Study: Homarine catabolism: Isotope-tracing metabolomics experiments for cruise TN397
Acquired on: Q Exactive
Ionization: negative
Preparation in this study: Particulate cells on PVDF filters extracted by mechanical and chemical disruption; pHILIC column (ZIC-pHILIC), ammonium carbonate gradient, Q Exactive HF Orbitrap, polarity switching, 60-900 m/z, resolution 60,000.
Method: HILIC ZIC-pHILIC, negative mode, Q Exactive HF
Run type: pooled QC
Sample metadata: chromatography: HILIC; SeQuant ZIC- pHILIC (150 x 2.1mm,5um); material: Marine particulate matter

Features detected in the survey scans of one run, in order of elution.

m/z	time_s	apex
209.9488	250	3.3e5
61.1153	250	2.8e5
256.2365	250	1.6e5
273.0767	250	1.3e5
62.9842	251	2.9e5
129.0184	253	1.5e5
100.0393	253	1.4e5
147.0304	253	8.8e4
112.0394	253	7.1e4
80.0243	253	7.1e4
61.8611	253	6.3e4
108.0192	254	3.1e5
104.0244	254	2.2e5
122.0714	254	1.8e5
160.0621	254	1.8e5
213.0893	254	1.5e5
79.0290	254	1.3e5
119.0353	254	1.2e5
94.0036	254	1.1e5
110.0237	254	9.0e4
131.0434	254	7.3e4
101.0346	254	5.9e4
249.0982	255	6.9e4
96.0444	255	6.1e4
124.0434	255	5.8e4
146.9652	256	2.2e5
73.0158	256	1.2e5
93.0199	257	4.7e4
100.0030	257	4.6e4
132.0387	259	6.3e4
61.9981	260	1.2e5
103.0390	260	7.0e4
128.0344	260	4.1e4
61.0047	260	1.0e5
61.0431	260	5.9e4
117.0910	261	7.8e4
199.1701	261	6.8e4
137.0712	261	6.4e4
227.1049	263	4.0e4
115.0139	263	3.7e4
221.1543	264	6.4e4
99.0553	264	5.3e4
243.0997	265	4.0e4
215.0095	266	5.4e4
61.0011	267	3.6e5
77.9685	267	5.5e4
96.0192	267	4.9e4
230.1050	267	3.8e4
143.0354	268	8.2e4
116.9334	268	6.8e4
251.1046	268	5.5e4
157.0115	270	5.2e4
171.1384	270	8.2e4
239.1129	270	5.1e4
311.1692	271	5.5e4
93.0191	271	4.7e4
112.0394	273	8.2e4
230.1048	273	8.2e4
218.1047	273	7.4e4
93.0194	273	7.3e4
154.0614	273	7.3e4
193.0727	273	7.2e4
115.0059	273	4.9e4
228.0698	273	4.5e4
85.0396	274	1.2e5
80.0243	274	1.1e5
85.0032	274	5.5e4
91.0389	274	5.2e4
158.0716	275	1.2e5
172.0703	275	3.9e4
216.0890	276	1.3e5
142.0402	276	1.1e5
183.0671	276	1.0e5
134.0462	276	7.9e4
185.9491	276	4.3e4
150.0301	277	8.6e4
125.0711	277	7.2e4
252.1004	277	4.5e4
61.0360	278	1.3e5
238.1279	278	4.6e4
166.0617	279	9.7e4
176.0824	279	7.2e4
226.9459	279	5.4e4
160.0703	279	5.0e4
66.0166	279	4.7e4
61.0175	280	4.0e5
175.0620	280	3.8e5
173.0827	280	2.9e5
161.0462	280	2.2e5
90.0266	280	1.9e5
202.0732	280	1.9e5
109.0509	280	1.8e5
174.0779	280	1.8e5
200.0938	280	1.8e5
98.0349	280	1.7e5
148.0621	280	1.7e5
184.0623	280	1.7e5
94.0400	280	1.5e5
137.0460	280	1.3e5
147.0304	280	1.2e5
149.0825	280	1.1e5
169.0514	280	1.1e5
228.0889	280	9.8e4
187.0733	280	9.6e4
178.0616	280	9.5e4
141.0660	280	9.1e4
164.0459	280	8.9e4
110.0713	280	8.9e4
201.0890	280	8.4e4
179.0569	280	8.3e4
108.0323	280	8.2e4
223.0736	280	7.9e4
137.0711	280	7.3e4
211.0735	280	7.2e4
178.0730	280	7.1e4
139.0617	280	7.1e4
176.0936	280	6.8e4
151.0505	280	6.8e4
126.0663	280	6.7e4
224.0942	280	6.6e4
243.0998	280	6.5e4
192.0888	280	6.1e4
96.0193	280	5.2e4
231.1000	280	4.4e4
187.0983	280	4.0e4
165.0776	281	1.4e5
117.0197	281	1.3e5
204.0887	281	1.0e5
155.0356	281	1.0e5
140.0456	281	1.0e5
188.0573	281	9.3e4
139.0505	281	8.7e4
196.0626	281	8.6e4
229.0844	281	6.2e4
105.9824	281	5.5e4
114.0550	281	4.6e4
129.0297	281	3.9e4
144.0559	281	2.9e5
152.0822	281	6.4e4
190.0730	282	1.5e5
92.0325	282	1.4e5
93.0277	282	9.1e4
217.0843	282	4.1e4
199.0734	283	9.5e4
132.0195	283	7.0e4
85.0032	283	5.7e4
237.0896	283	5.7e4
170.0465	283	5.7e4
100.0029	283	4.7e4
84.0080	284	1.9e5
172.1213	284	6.2e4
134.0545	286	6.0e4
239.1129	286	4.9e4
95.0604	288	1.4e5
112.0142	288	6.8e4
211.9118	289	6.6e4
237.1244	290	3.9e5
284.2679	290	1.4e5
79.9562	290	1.3e5
214.0797	290	1.1e5
82.9598	290	7.7e4
311.1691	290	6.7e4
159.0769	291	4.4e4
107.0240	291	4.1e5
114.0186	291	1.7e5
213.0891	291	1.3e5
115.0503	291	1.1e5
146.0545	291	1.0e5
93.0276	291	7.7e4
148.0702	291	7.6e4
100.0030	291	7.6e4
82.0480	291	7.2e4
78.9657	291	7.0e4
108.0446	291	6.7e4
101.0345	291	6.3e4
146.0715	292	3.3e5
135.0553	292	1.5e5
146.0464	292	1.1e5
203.0933	292	9.4e4
137.0711	292	6.2e4
132.0387	292	6.0e4
103.0390	292	4.8e4
77.9685	293	7.3e4
238.1279	294	8.3e4
61.0431	294	6.0e4
116.9334	294	5.8e4
61.0270	295	1.1e5
93.0196	295	8.1e4
336.3277	295	7.0e4
157.0115	295	6.7e4
117.0911	296	6.5e4
117.0546	296	4.5e4
84.0192	297	2.4e5
230.1048	297	5.7e4
243.1001	298	5.9e4
63.9914	298	3.9e4
211.0735	299	8.5e4
248.7660	299	8.0e4
108.0323	299	4.8e4
268.9461	299	4.8e4
